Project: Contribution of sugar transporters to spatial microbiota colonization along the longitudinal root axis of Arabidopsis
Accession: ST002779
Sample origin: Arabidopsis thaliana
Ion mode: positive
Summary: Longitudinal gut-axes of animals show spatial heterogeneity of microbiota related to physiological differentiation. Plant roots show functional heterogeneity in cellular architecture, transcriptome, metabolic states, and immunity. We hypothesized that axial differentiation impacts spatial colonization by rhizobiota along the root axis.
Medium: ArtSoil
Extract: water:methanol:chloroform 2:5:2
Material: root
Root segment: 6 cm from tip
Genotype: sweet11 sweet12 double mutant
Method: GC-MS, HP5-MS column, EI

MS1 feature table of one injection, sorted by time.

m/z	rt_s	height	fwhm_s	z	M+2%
180.0	448	1.3e4	2	1	8
165.0	448	4.6e3	2	1	11
195.0	448	1.6e3	1	-	-
89.0	451	3.7e3	2	-	-
70.1	451	1.2e4	2	-	-
189.0	451	4.1e3	2	1	-
251.0	451	5.9e3	2	1	23
205.0	451	3.3e3	2	1	-
172.0	451	1.8e3	2	-	-
96.0	451	1.7e3	4	-	-
202.9	451	1.6e3	1	-	-
249.0	451	1.4e4	2	1	-
86.1	451	1.3e4	2	-	-
191.0	451	6.5e3	2	1	-
193.0	451	3.7e3	2	1	-
285.0	451	2.8e3	1	1	-
353.0	451	2.8e3	1	-	-
87.0	451	2.1e3	2	-	-
188.1	451	1.9e3	2	-	-
221.0	451	1.6e3	2	1	24
176.9	451	1.6e3	2	-	-
117.0	451	4.1e3	4	-	-
279.0	451	1.8e3	1	-	-
187.1	452	4.9e3	1	-	-
355.0	453	4.1e3	2	1	25
81.0	453	1.6e3	3	-	-
82.0	453	2.6e3	1	-	-
97.1	453	4.2e3	2	-	-
68.0	453	3.8e3	1	-	-
109.1	453	3.5e3	2	-	-
124.1	453	2.5e3	1	-	-
99.0	453	2.1e3	2	-	-
67.0	453	2.1e3	2	-	-
89.0	454	3.7e3	2	-	-
113.0	454	1.8e3	2	-	-
121.0	454	1.7e3	2	-	-
163.0	454	1.5e4	1	1	16
133.0	454	1.2e4	2	-	-
211.0	454	1.1e4	1	1	10
256.0	454	1.1e4	1	1	10
135.0	454	6.7e3	2	-	-
195.0	454	5.7e3	1	1	18
98.0	454	3.9e3	2	-	-
119.0	454	2.9e3	2	-	-
137.0	454	2.4e3	2	-	-
225.0	454	1.9e3	1	-	-
166.9	454	1.7e3	2	-	-
166.0	455	2.5e3	1	-	-
168.0	456	2.7e3	1	-	-
151.0	456	3.6e3	1	-	-
267.0	458	4.8e3	2	1	20
187.0	458	1.8e3	1	-	-
355.0	458	4.9e3	2	1	29
241.0	459	2.4e3	2	1	-
185.0	459	2.2e3	3	-	-
356.0	460	1.9e3	2	-	-
355.0	460	4.6e3	1	-	-
105.0	460	3.0e3	2	-	-
102.0	461	1.3e4	1	-	-
103.0	461	1.1e4	2	-	-
86.0	461	9.4e3	2	-	-
146.1	461	8.7e3	2	-	-
191.1	461	8.3e3	2	1	12
119.0	461	7.8e3	2	-	-
104.0	461	6.3e3	2	-	-
100.0	461	4.8e3	2	-	-
176.1	461	4.6e3	1	-	-
171.0	461	4.1e3	1	-	-
99.0	461	4.0e3	2	-	-
101.0	461	3.8e3	2	-	-
162.0	461	3.5e3	1	-	-
116.0	461	3.0e3	2	-	-
61.0	461	2.7e3	2	-	-
88.0	461	2.4e3	2	-	-
189.1	461	2.2e3	1	-	-
218.0	461	2.0e3	1	-	-
71.0	461	1.8e3	2	-	-
87.0	461	1.8e3	3	-	-
115.0	461	2.2e3	2	-	-
253.0	461	1.0e4	2	1	10
225.0	461	3.8e3	1	1	-
227.0	461	3.2e3	1	1	-
237.0	461	2.7e3	2	1	16
216.1	463	3.0e3	1	-	-
188.0	463	2.5e3	1	-	-
101.0	464	1.6e3	2	-	-
71.1	464	2.2e3	2	-	-
85.1	464	1.6e3	2	-	-
126.0	464	6.5e3	3	-	-
139.0	464	3.9e3	2	-	-
128.0	464	2.1e3	2	-	-
159.0	466	1.7e3	2	-	-
176.0	467	3.7e3	2	-	-
145.1	467	1.7e3	2	-	-
117.0	468	4.3e3	2	-	-
143.0	468	2.9e3	2	-	-
201.1	468	2.8e3	2	1	12
181.0	468	6.3e3	2	-	-
82.0	468	1.9e3	2	-	-
112.1	469	8.9e3	2	1	-
